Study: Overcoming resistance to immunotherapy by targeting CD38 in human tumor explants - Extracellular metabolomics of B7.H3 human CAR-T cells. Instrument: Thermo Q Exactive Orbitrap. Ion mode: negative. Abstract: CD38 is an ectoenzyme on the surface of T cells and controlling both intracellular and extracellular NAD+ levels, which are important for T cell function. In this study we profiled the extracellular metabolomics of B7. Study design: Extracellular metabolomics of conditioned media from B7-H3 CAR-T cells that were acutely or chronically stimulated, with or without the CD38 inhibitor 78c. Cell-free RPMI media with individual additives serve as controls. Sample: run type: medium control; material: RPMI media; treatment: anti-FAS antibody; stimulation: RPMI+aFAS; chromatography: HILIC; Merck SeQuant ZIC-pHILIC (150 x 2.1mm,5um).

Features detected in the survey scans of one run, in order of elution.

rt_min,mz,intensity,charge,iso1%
7.73,258.920,4.2e5,-,-
7.73,393.092,3.8e5,-,-
7.73,406.062,3.5e5,1,39
7.73,242.961,2.4e5,-,-
7.73,173.957,2.3e5,-,-
7.73,276.931,2.1e5,-,-
7.75,206.030,3.8e5,-,-
7.75,224.002,2.1e5,-,-
7.77,196.061,4.7e5,-,-
7.79,194.905,5.3e5,-,-
7.79,360.130,5.1e5,-,-
7.79,304.048,2.8e5,-,-
7.79,364.001,2.4e5,-,-
7.80,425.057,2.1e5,-,-
7.82,170.997,1.4e6,-,-
7.82,394.099,3.0e5,-,-
7.84,218.030,1.3e6,-,-
7.84,330.046,3.3e5,-,-
7.84,222.098,3.1e5,-,-
7.84,475.019,2.7e5,-,-
7.84,402.085,2.5e5,-,-
7.84,227.103,2.2e5,-,-
7.86,127.999,1.0e6,-,-
7.86,117.036,8.0e5,-,-
7.86,438.984,2.7e5,-,-
7.86,285.082,2.4e5,-,-
7.88,233.030,2.2e6,1,11
7.88,187.024,2.1e6,1,8
7.88,439.090,1.5e6,1,22
7.88,103.999,7.4e5,-,-
7.88,549.055,7.3e5,-,-
7.88,360.011,6.5e5,-,-
7.88,235.046,5.8e5,-,-
7.88,397.042,5.7e5,-,-
7.88,371.046,4.4e5,-,-
7.88,200.986,3.8e5,-,-
7.88,389.056,2.3e5,-,-
7.90,449.110,2.4e6,1,11
7.90,421.079,1.3e6,1,16
7.90,571.075,6.4e5,-,-
7.90,257.030,4.9e5,-,-
7.90,322.077,4.6e5,-,-
7.90,397.116,4.4e5,-,-
7.90,438.093,4.3e5,-,-
7.90,548.059,3.7e5,-,-
7.90,480.121,3.7e5,-,-
7.90,127.040,3.0e5,-,-
7.90,122.976,2.7e5,-,-
7.90,396.046,2.6e5,-,-
7.90,309.063,2.6e5,-,-
7.90,531.127,2.4e5,-,-
7.92,129.019,2.3e6,-,-
7.92,262.056,1.0e6,-,-
7.92,227.078,7.4e5,-,-
7.92,288.053,5.0e5,-,-
7.92,365.090,4.3e5,-,-
7.92,362.090,4.3e5,-,-
7.92,395.100,3.8e5,-,-
7.92,327.038,3.3e5,-,-
7.92,335.079,2.3e5,-,-
7.94,307.084,8.9e5,1,17
7.94,317.051,8.3e5,-,-
7.94,481.117,6.2e5,-,-
7.94,151.996,6.0e5,-,-
7.94,573.075,5.8e5,1,27
7.94,350.090,5.7e5,-,-
7.94,572.078,5.1e5,-,-
7.94,115.020,4.5e5,-,-
7.94,111.009,4.2e5,-,-
7.94,420.083,3.5e5,-,-
7.94,444.086,3.4e5,-,-
7.94,395.084,2.8e5,-,-
7.94,342.104,2.5e5,-,-
7.94,437.110,2.0e5,-,-
7.96,468.104,2.4e6,-,-
7.96,471.079,2.2e6,1,19
7.96,337.094,1.4e6,-,-
7.96,445.082,1.1e6,1,21
7.96,347.078,8.8e5,-,-
7.96,308.098,7.7e5,-,-
7.96,393.083,6.2e5,-,-
7.96,448.114,5.6e5,-,-
7.96,411.095,4.2e5,-,-
7.96,278.981,4.0e5,-,-
7.96,234.061,3.7e5,-,-
7.96,204.056,3.4e5,-,-
7.96,387.056,3.4e5,-,-
7.96,290.051,2.5e5,-,-
7.96,176.020,2.4e5,-,-
7.96,423.095,2.4e5,-,-
7.96,409.079,2.4e5,-,-
7.96,464.096,2.2e5,-,-
7.96,253.092,2.2e5,-,-
7.96,435.095,2.2e5,-,-
7.96,367.290,2.1e5,-,-
7.98,119.035,2.4e6,-,-
7.98,323.062,2.1e6,-,-
7.98,153.017,1.5e6,-,-
7.98,378.072,1.2e6,-,-
7.98,367.136,7.8e5,-,-
7.98,187.042,7.1e5,-,-
7.98,242.051,6.7e5,-,-
7.98,141.019,6.0e5,-,-
7.98,336.099,3.4e5,-,-
7.98,465.105,3.1e5,-,-
7.98,102.019,3.1e5,-,-
7.98,425.110,2.7e5,-,-
7.98,657.151,2.5e5,-,-
7.98,341.072,2.4e5,-,-
7.98,245.999,2.4e5,-,-
7.98,203.019,2.4e5,-,-
7.98,205.035,2.3e5,-,-
7.98,306.087,2.3e5,-,-
7.98,366.918,2.2e5,-,-
8.00,135.045,2.3e6,1,11
8.00,162.041,1.8e6,1,9
8.00,394.080,1.8e6,-,-
8.00,547.168,1.5e6,1,21
8.00,277.073,1.2e6,1,13
8.00,99.009,9.6e5,-,-
8.00,91.022,5.3e5,-,-
8.00,73.029,5.1e5,-,-
8.00,511.111,5.0e5,-,-
8.00,91.778,4.7e5,-,-
8.00,359.120,4.4e5,-,-
8.00,363.073,3.9e5,-,-
8.00,102.028,3.5e5,-,-
8.00,121.050,3.5e5,-,-
8.00,132.030,3.1e5,-,-
8.00,491.084,3.0e5,-,-
8.00,462.096,2.5e5,-,-
8.00,128.071,2.3e5,-,-
8.00,143.072,2.1e5,-,-
8.02,282.033,2.4e6,-,-
8.02,349.058,1.7e6,1,11
8.02,85.029,1.6e6,-,-
8.02,378.085,1.6e6,1,17
8.02,149.045,1.6e6,-,-
8.02,463.093,1.2e6,-,-
8.02,470.082,1.2e6,-,-
8.02,364.069,9.6e5,1,40
8.02,381.084,7.6e5,-,-
8.02,403.060,6.3e5,-,-
8.02,553.160,4.8e5,-,-
8.02,148.991,4.6e5,-,-
8.02,546.171,4.4e5,-,-
8.02,580.130,3.9e5,-,-
8.02,393.102,3.3e5,-,-
8.02,276.077,3.3e5,-,-
8.02,189.051,3.0e5,-,-
8.02,375.091,2.4e5,-,-
8.02,269.087,2.3e5,-,-
8.02,417.188,2.2e5,-,-
8.02,427.072,2.1e5,-,-
8.04,162.049,6.6e5,-,-
8.04,95.014,6.1e5,-,-
8.04,353.156,5.2e5,-,-
8.04,377.089,5.1e5,-,-
8.04,320.079,4.4e5,-,-
8.04,510.130,4.4e5,-,-
8.04,481.100,4.0e5,-,-
8.04,757.205,3.8e5,-,-
8.04,397.079,3.6e5,-,-
8.04,112.040,3.3e5,-,-
8.04,158.061,3.2e5,-,-
8.04,407.083,2.8e5,-,-
8.04,144.006,2.7e5,-,-
8.04,172.025,2.6e5,-,-
8.04,80.965,2.4e5,-,-
8.04,244.097,2.3e5,-,-
8.04,123.009,2.2e5,-,-
8.04,223.046,2.2e5,-,-
8.04,139.015,2.1e5,-,-
8.05,492.103,1.1e6,-,-
8.05,277.086,5.8e5,-,-
8.05,315.093,5.0e5,-,-
8.05,371.083,3.1e5,-,-
8.05,183.030,2.7e5,-,-
8.05,367.296,2.3e5,-,-
8.05,116.928,2.3e5,-,-
8.05,659.130,2.2e5,-,-
8.05,96.985,2.1e5,-,-
8.07,352.105,2.4e6,1,13
8.07,131.035,2.1e6,-,-
8.07,205.052,1.1e6,-,-
8.07,165.040,8.5e5,-,-
8.07,83.014,6.0e5,-,-
8.07,324.065,3.6e5,-,-
8.07,99.045,3.4e5,-,-
8.07,405.084,3.2e5,-,-
8.07,358.046,2.6e5,-,-
8.07,172.033,2.6e5,-,-
8.07,134.061,2.5e5,-,-
8.07,283.068,2.5e5,-,-
8.07,339.074,2.2e5,-,-
8.09,367.069,1.9e6,1,17
8.09,293.051,1.2e6,-,-
8.09,359.043,1.0e6,-,-
8.09,321.063,7.5e5,-,-
8.09,144.030,7.2e5,-,-
8.09,141.019,7.1e5,-,-
8.09,406.079,7.0e5,-,-
8.09,97.029,6.2e5,-,-
8.09,351.109,5.6e5,-,-
8.09,511.128,5.4e5,-,-
8.09,366.073,5.1e5,-,-
8.09,348.062,4.8e5,-,-
8.09,349.077,4.5e5,-,-
8.09,319.067,4.3e5,-,-
8.09,308.079,3.1e5,-,-
8.09,295.079,3.1e5,-,-
8.09,190.087,2.9e5,-,-
8.09,313.077,2.8e5,-,-
8.09,225.040,2.6e5,-,-
8.09,333.063,2.5e5,-,-
8.09,550.057,2.3e5,-,-
8.11,129.019,2.1e6,-,-
8.11,125.024,1.7e6,1,9
8.11,121.029,6.3e5,-,-
8.11,164.056,4.2e5,-,-
8.11,146.082,3.7e5,-,-
8.11,427.052,2.8e5,-,-
8.11,216.051,2.3e5,-,-
8.11,153.019,2.2e5,-,-
8.13,361.058,2.0e6,1,14
8.13,102.056,1.9e6,-,-
8.13,450.105,5.0e5,-,-
8.13,360.062,4.4e5,-,-
8.13,580.258,4.1e5,-,-
8.13,110.024,3.3e5,-,-
8.13,122.025,3.0e5,-,-
8.13,100.040,2.4e5,-,-
8.13,496.147,2.1e5,-,-
8.13,496.054,2.1e5,-,-
8.13,269.047,2.1e5,-,-
8.15,115.040,5.1e5,-,-
8.15,344.102,3.9e5,-,-
8.15,349.094,3.6e5,-,-
8.15,391.069,2.3e5,-,-
8.15,447.095,2.2e5,-,-
8.17,343.088,9.5e5,-,-
8.17,172.001,3.2e5,-,-
8.19,243.051,1.2e6,-,-
8.19,190.072,3.2e5,-,-
8.19,539.122,3.1e5,-,-
8.21,478.137,4.9e5,1,29
8.21,447.061,4.7e5,-,-
8.21,336.074,4.5e5,-,-
8.21,408.028,3.9e5,-,-
8.21,126.056,2.4e5,-,-
8.23,409.025,1.6e6,1,17
8.23,330.052,6.8e5,-,-
8.23,326.091,5.4e5,-,-
8.23,389.072,4.6e5,-,-
8.23,309.021,4.2e5,-,-
8.23,487.002,3.8e5,-,-
8.23,372.971,3.0e5,-,-
8.23,455.047,2.9e5,-,-
8.23,533.024,2.5e5,-,-
8.23,454.051,2.1e5,-,-
8.23,347.024,2.1e5,-,-
8.25,362.986,9.7e5,-,-
8.25,362.053,4.7e5,-,-
8.25,198.954,4.5e5,-,-
8.25,112.051,3.5e5,-,-
8.25,258.921,2.8e5,-,-
8.25,375.056,2.7e5,-,-
8.25,343.979,2.2e5,-,-
8.25,431.046,2.1e5,-,-
8.27,369.121,1.9e6,1,14
8.27,454.120,6.5e5,-,-
8.27,344.976,6.0e5,-,-
8.27,345.027,5.6e5,-,-
8.27,462.105,5.1e5,-,-
8.27,173.082,4.0e5,-,-
8.27,433.079,2.9e5,-,-
8.27,377.062,2.2e5,-,-
8.27,482.115,2.1e5,-,-
8.29,200.056,2.1e6,1,9
8.29,368.124,5.8e5,-,-
8.29,200.067,5.7e5,-,-
8.29,165.019,4.8e5,-,-
8.29,425.074,2.7e5,-,-
8.29,170.052,2.6e5,-,-
8.29,186.020,2.4e5,-,-
8.30,259.045,1.6e6,1,14
8.30,166.034,3.5e5,-,-
8.30,370.061,3.3e5,-,-
8.30,272.077,3.0e5,-,-
8.30,344.064,2.4e5,-,-
8.32,381.084,8.8e5,1,15
8.32,346.117,4.2e5,-,-
8.32,363.074,3.1e5,-,-
8.32,97.004,3.1e5,-,-
8.32,480.153,2.7e5,-,-
8.32,249.025,2.6e5,-,-
8.32,290.070,2.1e5,-,-
8.34,245.114,1.3e6,1,11
8.34,96.977,8.0e5,-,-
8.34,258.982,7.9e5,-,-
8.34,179.019,4.8e5,-,-
8.34,181.063,3.9e5,-,-
8.34,130.051,3.2e5,-,-
8.34,451.126,2.9e5,-,-
8.34,309.099,2.9e5,-,-
8.34,380.101,2.7e5,-,-
8.34,396.095,2.0e5,-,-
8.36,203.053,2.0e6,-,-
8.36,201.040,1.6e6,-,-
8.36,495.116,1.1e6,1,18
8.36,370.140,1.1e6,-,-
8.36,350.090,7.3e5,-,-
8.36,370.014,3.0e5,-,-
8.36,372.012,2.9e5,-,-
8.36,221.051,2.5e5,-,-
8.36,219.027,2.1e5,-,-
8.38,95.980,1.2e6,-,-
8.38,207.068,1.1e6,-,-
8.38,363.022,8.1e5,1,16
8.38,114.031,7.2e5,-,-
8.38,163.061,6.6e5,-,-
8.38,345.104,6.3e5,-,-
8.38,294.082,5.2e5,-,-
8.38,494.119,3.0e5,-,-
8.38,238.960,2.3e5,-,-
8.38,149.994,2.2e5,-,-
8.38,369.085,2.0e5,-,-
8.40,270.945,8.1e5,-,-
8.40,272.943,7.8e5,-,-
8.40,226.938,4.9e5,-,-
8.40,282.975,4.1e5,-,-
8.40,254.882,4.1e5,-,-
8.40,280.977,4.0e5,-,-
8.40,252.884,3.2e5,-,-
8.40,288.992,3.1e5,-,-
8.40,373.069,2.8e5,-,-
8.40,109.040,2.3e5,-,-
8.40,391.116,2.1e5,-,-
8.42,178.072,2.1e6,-,-
8.42,142.917,7.2e5,-,-
8.42,148.043,6.7e5,-,-
8.42,258.945,6.4e5,-,-
8.42,224.940,6.3e5,-,-
8.42,140.919,6.1e5,-,-
8.42,260.943,5.8e5,-,-
8.42,239.030,4.9e5,-,-
8.42,365.083,3.8e5,-,-
8.42,351.037,3.6e5,-,-
8.42,437.074,3.6e5,-,-
8.42,366.969,3.0e5,-,-
8.42,290.990,3.0e5,-,-
8.42,457.063,2.9e5,-,-
8.42,206.071,2.6e5,-,-
8.42,267.034,2.2e5,-,-
8.42,306.678,2.1e5,-,-
8.44,354.109,2.0e6,-,-
8.44,212.056,1.8e6,1,12
8.44,76.970,1.5e6,-,-
8.44,284.049,1.1e6,-,-
8.44,122.072,5.8e5,-,-
8.44,331.054,5.8e5,-,-
8.44,178.815,5.3e5,-,-
8.44,364.971,3.9e5,-,-
8.44,176.056,3.9e5,-,-
8.46,172.072,4.3e5,-,-
8.46,244.966,4.3e5,-,-
8.46,195.051,3.0e5,-,-
8.46,334.057,2.7e5,-,-
8.46,346.991,2.4e5,-,-
8.46,210.931,2.1e5,-,-
8.48,134.894,1.3e6,-,-
8.48,242.950,6.4e5,-,-
8.48,268.017,6.1e5,-,-
8.48,429.068,5.1e5,-,-
8.48,334.992,4.7e5,-,-
8.48,355.051,3.1e5,-,-
8.48,135.071,2.3e5,-,-
8.50,135.034,1.5e6,-,-
8.50,222.999,5.4e5,-,-
8.50,246.964,5.1e5,-,-
8.50,194.996,3.6e5,-,-
8.52,341.018,1.7e6,-,-
8.52,214.956,1.6e6,-,-
8.52,216.954,1.5e6,-,-
8.52,192.988,1.3e6,-,-
8.52,351.055,1.1e6,-,-
8.52,321.044,1.0e6,-,-
8.52,244.948,9.6e5,-,-
8.52,238.007,9.1e5,-,-
8.52,164.836,6.2e5,-,-
8.52,371.028,4.7e5,-,-
8.52,301.078,3.9e5,-,-
8.52,264.932,3.4e5,-,-
8.52,134.018,3.2e5,-,-
8.53,195.811,2.4e6,-,-
8.53,271.067,2.0e6,-,-
8.53,349.039,2.0e6,1,21
8.53,269.013,1.9e6,-,-
8.53,160.842,1.9e6,-,-
8.53,277.037,1.9e6,-,-
